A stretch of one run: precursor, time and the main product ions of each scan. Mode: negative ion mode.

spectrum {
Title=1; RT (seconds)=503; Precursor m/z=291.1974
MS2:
291.1983  1.00
291.1944  0.95
}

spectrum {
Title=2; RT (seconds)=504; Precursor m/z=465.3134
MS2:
407.2648  1.00
389.2560  0.61
465.3156  0.33
126.9056  0.22
}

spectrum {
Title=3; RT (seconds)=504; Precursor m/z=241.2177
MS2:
241.2166  1.00
}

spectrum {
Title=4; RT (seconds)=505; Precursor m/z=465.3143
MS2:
407.2663  1.00
465.3120  0.38
389.2542  0.34
405.2889  0.11
407.2338  0.08
}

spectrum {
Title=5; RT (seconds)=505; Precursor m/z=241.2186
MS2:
241.2180  1.00
223.2084  0.05
}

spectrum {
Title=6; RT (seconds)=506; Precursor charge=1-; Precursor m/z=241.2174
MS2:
241.2179  1.00
222.0644  0.02
}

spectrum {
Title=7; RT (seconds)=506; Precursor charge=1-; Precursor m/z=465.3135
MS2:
407.2670  1.00
465.3153  0.57
389.2548  0.50
408.2714  0.10
}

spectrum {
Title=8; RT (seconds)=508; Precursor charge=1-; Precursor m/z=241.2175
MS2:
241.2179  1.00
223.2081  0.02
}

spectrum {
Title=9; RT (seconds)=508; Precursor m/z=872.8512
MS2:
126.9047  1.00
}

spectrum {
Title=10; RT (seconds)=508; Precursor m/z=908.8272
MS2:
126.9047  1.00
}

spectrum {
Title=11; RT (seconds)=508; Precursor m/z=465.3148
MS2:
407.2645  1.00
465.3152  0.45
389.2532  0.37
408.2654  0.10
405.2899  0.07
}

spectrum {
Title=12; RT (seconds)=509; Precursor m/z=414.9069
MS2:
414.9077  1.00
126.9045  0.68
309.1976  0.15
}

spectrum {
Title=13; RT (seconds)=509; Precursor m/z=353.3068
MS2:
353.3063  1.00
335.3000  0.21
}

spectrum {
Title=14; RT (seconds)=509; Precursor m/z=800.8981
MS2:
126.9053  1.00
}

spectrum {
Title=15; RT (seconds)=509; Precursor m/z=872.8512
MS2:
126.9051  1.00
}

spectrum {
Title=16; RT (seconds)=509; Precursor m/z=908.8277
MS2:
126.9052  1.00
}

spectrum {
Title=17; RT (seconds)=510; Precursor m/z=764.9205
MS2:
126.9053  1.00
}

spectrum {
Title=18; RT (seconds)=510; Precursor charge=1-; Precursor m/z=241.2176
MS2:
241.2181  1.00
}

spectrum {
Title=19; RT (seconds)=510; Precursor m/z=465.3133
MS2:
407.2665  1.00
389.2556  0.50
465.3114  0.46
405.2862  0.10
}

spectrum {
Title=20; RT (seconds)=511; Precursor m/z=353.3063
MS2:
353.3065  1.00
335.2964  0.13
}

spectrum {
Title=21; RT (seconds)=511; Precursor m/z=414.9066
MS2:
414.9067  1.00
126.9054  0.93
}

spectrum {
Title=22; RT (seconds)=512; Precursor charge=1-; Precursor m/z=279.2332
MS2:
279.2329  1.00
}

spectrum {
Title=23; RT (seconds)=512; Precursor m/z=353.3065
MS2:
353.3076  1.00
}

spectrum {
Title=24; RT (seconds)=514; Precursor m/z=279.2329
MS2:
279.2325  1.00
}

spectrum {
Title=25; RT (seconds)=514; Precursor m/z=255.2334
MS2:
255.2332  1.00
254.2201  0.35
}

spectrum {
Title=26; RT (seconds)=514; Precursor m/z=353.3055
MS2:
353.3064  1.00
335.2968  0.16
}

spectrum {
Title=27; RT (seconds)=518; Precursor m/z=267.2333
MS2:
267.2352  1.00
}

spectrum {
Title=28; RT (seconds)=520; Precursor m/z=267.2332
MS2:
267.2334  1.00
}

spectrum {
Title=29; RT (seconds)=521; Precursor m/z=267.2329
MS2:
267.2339  1.00
206.1656  0.19
}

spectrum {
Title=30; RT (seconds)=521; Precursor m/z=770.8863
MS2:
126.9050  1.00
}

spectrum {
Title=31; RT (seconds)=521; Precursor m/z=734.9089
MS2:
126.9050  1.00
}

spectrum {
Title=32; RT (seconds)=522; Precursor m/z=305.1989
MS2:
219.0884  1.00
305.1980  0.78
289.1685  0.50
290.1675  0.16
220.0921  0.16
}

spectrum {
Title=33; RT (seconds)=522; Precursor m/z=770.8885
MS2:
126.9054  1.00
}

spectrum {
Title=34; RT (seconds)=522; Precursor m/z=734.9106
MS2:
126.9047  1.00
}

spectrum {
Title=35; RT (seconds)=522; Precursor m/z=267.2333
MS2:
267.2345  1.00
}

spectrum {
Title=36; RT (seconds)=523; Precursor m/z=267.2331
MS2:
267.2339  1.00
}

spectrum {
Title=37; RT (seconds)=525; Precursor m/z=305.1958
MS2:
219.0876  1.00
305.1961  0.39
289.1593  0.22
290.1657  0.15
145.0688  0.12
220.0903  0.09
}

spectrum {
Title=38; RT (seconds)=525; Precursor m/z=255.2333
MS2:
255.2331  1.00
}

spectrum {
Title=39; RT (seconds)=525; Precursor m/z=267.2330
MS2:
267.2325  1.00
}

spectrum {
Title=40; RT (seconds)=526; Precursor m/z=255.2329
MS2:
255.2324  1.00
}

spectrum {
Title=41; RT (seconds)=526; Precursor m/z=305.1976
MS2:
219.0869  1.00
289.1630  0.48
305.1985  0.46
220.0909  0.26
290.1646  0.26
161.0956  0.14
145.0648  0.10
}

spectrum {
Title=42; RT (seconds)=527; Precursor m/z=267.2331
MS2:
267.2332  1.00
188.3481  0.10
}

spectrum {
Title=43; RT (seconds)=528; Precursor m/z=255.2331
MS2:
255.2336  1.00
}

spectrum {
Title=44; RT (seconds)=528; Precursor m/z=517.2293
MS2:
126.9058  1.00
}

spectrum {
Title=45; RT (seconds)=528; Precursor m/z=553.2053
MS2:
126.9048  1.00
}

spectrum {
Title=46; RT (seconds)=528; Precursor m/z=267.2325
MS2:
267.2331  1.00
}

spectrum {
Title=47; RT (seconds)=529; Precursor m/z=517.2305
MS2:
126.9045  1.00
473.3776  0.20
473.3824  0.20
}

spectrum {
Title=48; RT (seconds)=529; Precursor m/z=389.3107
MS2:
329.2897  1.00
126.9072  0.82
}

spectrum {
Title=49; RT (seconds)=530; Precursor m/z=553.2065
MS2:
126.9053  1.00
}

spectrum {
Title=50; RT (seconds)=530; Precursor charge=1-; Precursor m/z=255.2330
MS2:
255.2338  1.00
254.2207  0.08
}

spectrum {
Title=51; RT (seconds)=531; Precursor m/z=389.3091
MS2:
220.1410  1.00
}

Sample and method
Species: Asparagopsis taxiformis
MS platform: Bruker timsTOF
Time: Summer
Sampling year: 2022
Material: gametophyte thalli
This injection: chromatography: Reversed phase; Phenomenex Kinetex C18 (50 x 2.1mm,1.7um); temp: 29
Title: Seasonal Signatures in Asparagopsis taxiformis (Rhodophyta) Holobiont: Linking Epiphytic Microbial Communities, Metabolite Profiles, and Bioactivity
